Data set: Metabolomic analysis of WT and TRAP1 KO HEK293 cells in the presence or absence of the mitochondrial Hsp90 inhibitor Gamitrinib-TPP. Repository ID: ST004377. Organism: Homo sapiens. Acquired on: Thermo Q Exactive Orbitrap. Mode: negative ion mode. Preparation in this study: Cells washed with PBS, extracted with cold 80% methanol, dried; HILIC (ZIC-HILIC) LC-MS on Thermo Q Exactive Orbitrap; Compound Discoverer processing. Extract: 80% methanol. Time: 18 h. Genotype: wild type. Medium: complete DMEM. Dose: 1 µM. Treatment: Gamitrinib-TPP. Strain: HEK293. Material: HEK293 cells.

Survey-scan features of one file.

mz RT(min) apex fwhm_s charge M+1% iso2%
426.076 9.26 8.8e4 20 - - -
141.023 9.26 6.9e4 23 - - -
248.054 9.26 6.0e4 18 - - -
147.030 9.26 3.8e4 47 - - -
240.022 9.26 3.4e4 15 - - -
360.093 9.26 3.3e4 11 - - -
324.044 9.26 3.0e4 18 - - -
226.083 9.26 3.0e4 9 - - -
330.057 9.26 2.7e4 13 - - -
354.032 9.28 6.5e4 16 - - -
360.047 9.28 5.6e4 20 - - -
382.029 9.28 4.2e4 22 - - -
171.078 9.28 4.1e4 15 - - -
189.041 9.30 2.8e5 15 1 9 -
114.031 9.30 7.0e4 22 - - -
97.004 9.30 3.5e4 37 - - -
98.967 9.30 3.2e4 58 - - -
254.949 9.30 2.9e4 58 - - -
158.034 9.32 2.8e4 9 - - -
230.103 9.35 5.7e4 18 - - -
321.043 9.37 5.3e4 18 - - -
215.067 9.37 2.9e4 13 - - -
239.040 9.39 1.0e5 21 - - -
175.072 9.39 3.8e4 13 - - -
362.146 9.39 3.0e4 13 - - -
262.955 9.41 7.2e4 40 - - -
233.078 9.41 4.9e4 11 - - -
366.034 9.41 4.2e4 42 - - -
545.014 9.41 3.6e4 34 - - -
140.010 9.41 3.2e4 69 - - -
269.013 9.41 3.2e4 56 - - -
141.011 9.43 7.4e4 21 - - -
170.082 9.43 2.8e4 95 - - -
132.067 9.43 2.6e4 28 - - -
274.037 9.46 4.9e4 16 - - -
174.962 9.46 4.5e4 35 - - -
108.020 9.46 3.1e4 16 - - -
286.974 9.48 5.5e4 45 - - -
155.947 9.48 2.8e4 29 - - -
157.026 9.50 1.6e5 16 - - -
102.056 9.50 1.0e5 37 - - -
285.046 9.50 9.0e4 16 - - -
168.078 9.50 8.2e4 13 - - -
234.976 9.50 8.0e4 29 - - -
233.978 9.50 6.6e4 31 - - -
302.948 9.50 2.9e4 30 - - -
192.034 9.52 3.3e5 17 1 8 -
381.009 9.52 1.1e5 67 - - -
374.113 9.52 3.2e4 7 - - -
314.982 9.52 3.1e4 37 - - -
400.999 9.52 2.5e4 22 - - -
241.093 9.54 2.0e5 17 1 12 -
254.961 9.54 1.4e5 31 - - -
143.992 9.54 1.1e5 43 - - -
246.110 9.54 5.1e4 13 - - -
323.096 9.54 4.0e4 16 - - -
220.945 9.54 3.9e4 30 - - -
184.059 9.54 3.1e4 12 - - -
163.061 9.54 2.8e4 24 - - -
448.037 9.54 2.6e4 33 - - -
244.067 9.57 2.5e5 16 1 10 -
232.925 9.57 2.1e5 25 - - -
178.072 9.57 1.5e5 21 - - -
214.049 9.57 1.4e5 20 - - -
145.062 9.57 9.6e4 12 - - -
141.023 9.57 7.2e4 15 - - -
216.046 9.57 6.0e4 17 - - -
292.946 9.57 5.6e4 22 - - -
142.996 9.57 4.2e4 22 - - -
224.078 9.57 4.1e4 28 - - -
336.899 9.57 4.0e4 25 - - -
227.077 9.57 3.8e4 16 - - -
371.137 9.57 3.8e4 12 - - -
276.109 9.57 2.8e4 11 - - -
211.931 9.57 2.7e4 20 - - -
173.958 9.59 3.1e5 30 - - -
235.954 9.59 2.9e5 24 - - -
99.006 9.59 2.5e5 67 - - -
210.932 9.59 2.4e5 26 - - -
154.948 9.59 2.3e5 34 - - -
194.906 9.59 1.9e5 30 - - -
174.955 9.59 1.8e5 36 - - -
286.912 9.59 1.1e5 17 - - -
204.971 9.59 9.3e4 30 - - -
313.931 9.59 8.6e4 21 - - -
209.934 9.59 5.7e4 26 - - -
130.957 9.59 4.9e4 38 - - -
288.909 9.59 4.3e4 24 - - -
368.977 9.59 4.1e4 42 - - -
310.902 9.59 3.9e4 21 - - -
233.924 9.59 3.3e4 25 - - -
314.928 9.59 3.1e4 31 - - -
195.906 9.59 2.7e4 26 - - -
246.981 9.61 1.9e5 42 - - -
181.010 9.61 1.5e5 30 - - -
141.024 9.61 3.1e4 11 - - -
340.924 9.61 2.7e4 24 - - -
336.964 9.63 4.7e4 44 - - -
218.963 9.63 4.0e4 27 - - -
222.135 9.65 1.2e5 22 - - -
463.012 9.65 7.3e4 38 - - -
469.030 9.65 6.8e4 42 - - -
427.019 9.65 5.3e4 37 - - -
205.083 9.65 5.0e4 13 - - -
529.038 9.65 3.8e4 38 - - -
299.006 9.68 1.8e5 72 1 10 -
328.985 9.68 1.2e5 40 - - -
447.035 9.68 1.0e5 37 - - -
124.004 9.68 1.0e5 33 - - -
152.996 9.68 4.5e4 16 - - -
93.029 9.68 3.0e4 63 - - -
206.067 9.70 6.5e4 12 - - -
284.030 9.70 5.7e4 80 - - -
372.097 9.70 2.9e4 12 - - -
149.061 9.70 2.7e4 74 - - -
154.995 9.70 2.6e4 28 - - -
360.131 9.70 2.6e4 5 - - -
369.121 9.72 5.2e4 16 - - -
492.991 9.72 3.7e4 33 - - -
485.003 9.72 3.1e4 37 - - -
93.009 9.72 3.0e4 13 - - -
442.993 9.72 2.9e4 25 - - -
135.045 9.74 1.4e5 9 - - -
137.987 9.74 5.0e4 36 - - -
194.989 9.74 4.6e4 26 - - -
130.059 9.74 4.2e4 141 - - -
187.098 9.76 3.3e5 34 1 12 -
263.013 9.76 1.9e5 43 - - -
365.032 9.76 1.6e5 68 - - -
119.031 9.76 4.6e4 99 - - -
344.958 9.76 4.6e4 40 - - -
166.051 9.76 3.0e4 21 - - -
136.052 9.76 2.8e4 59 - - -
185.057 9.76 2.8e4 28 - - -
384.951 9.76 2.7e4 12 - - -
181.029 9.79 2.5e5 13 - - -
175.073 9.79 1.4e5 12 - - -
118.970 9.79 8.6e4 48 - - -
410.988 9.79 6.1e4 38 - - -
232.094 9.79 4.4e4 12 - - -
155.035 9.79 3.4e4 66 - - -
140.973 9.79 2.8e4 82 - - -
387.027 9.81 2.3e5 39 - - -
383.115 9.81 1.8e5 14 1 18 -
345.016 9.81 1.6e5 39 - - -
116.973 9.83 2.5e5 49 - - -
320.997 9.83 1.5e5 23 - - -
252.066 9.83 8.5e4 12 - - -
369.099 9.83 3.3e4 10 - - -
131.046 9.83 2.9e4 13 - - -
174.041 9.83 2.7e4 40 - - -
143.021 9.85 1.1e5 349 - - -
403.001 9.85 7.6e4 22 - - -
141.005 9.85 5.5e4 23 - - -
328.045 9.85 5.5e4 10 - - -
158.989 9.85 5.3e4 136 - - -
142.975 9.85 4.0e4 82 - - -
291.008 9.85 3.7e4 40 - - -
196.029 9.85 3.2e4 8 - - -
159.041 9.85 2.7e4 50 - - -
246.042 9.87 1.6e5 12 - - -
201.038 9.87 1.5e5 24 - - -
135.045 9.87 1.4e5 9 - - -
141.023 9.87 8.3e4 12 - - -
150.049 9.87 8.2e4 38 - - -
235.020 9.87 6.7e4 17 - - -
343.062 9.87 6.5e4 22 - - -
325.184 9.87 5.3e4 41 - - -
403.071 9.87 5.2e4 31 - - -
198.976 9.87 4.9e4 23 - - -
243.049 9.87 4.6e4 30 - - -
215.117 9.87 4.5e4 17 - - -
299.099 9.87 4.2e4 20 - - -
343.050 9.87 4.1e4 19 - - -
133.014 9.87 3.4e4 14 - - -
141.061 9.87 3.2e4 114 - - -
215.050 9.87 3.1e4 19 - - -
261.059 9.89 3.5e5 25 1 12 -
215.044 9.89 1.8e5 26 - - -
261.047 9.89 7.0e4 23 - - -
119.039 9.89 6.1e4 35 - - -
209.005 9.89 5.6e4 48 - - -
425.053 9.89 4.3e4 19 - - -
360.990 9.89 4.2e4 40 - - -
144.041 9.89 3.7e4 53 - - -
388.030 9.89 3.4e4 34 - - -
443.010 9.89 3.3e4 19 - - -
156.042 9.89 3.3e4 15 - - -
166.034 9.89 3.3e4 9 - - -
223.008 9.89 2.8e4 13 - - -
322.070 9.89 2.7e4 12 - - -
285.083 9.91 2.4e5 13 1 11 -
153.017 9.91 2.2e5 25 - - -
403.083 9.91 1.3e5 22 - - -
171.028 9.91 1.3e5 24 - - -
238.994 9.91 1.2e5 24 - - -
215.042 9.91 9.9e4 19 - - -
224.023 9.91 7.8e4 28 - - -
449.109 9.91 4.7e4 19 - - -
278.987 9.91 4.2e4 40 - - -
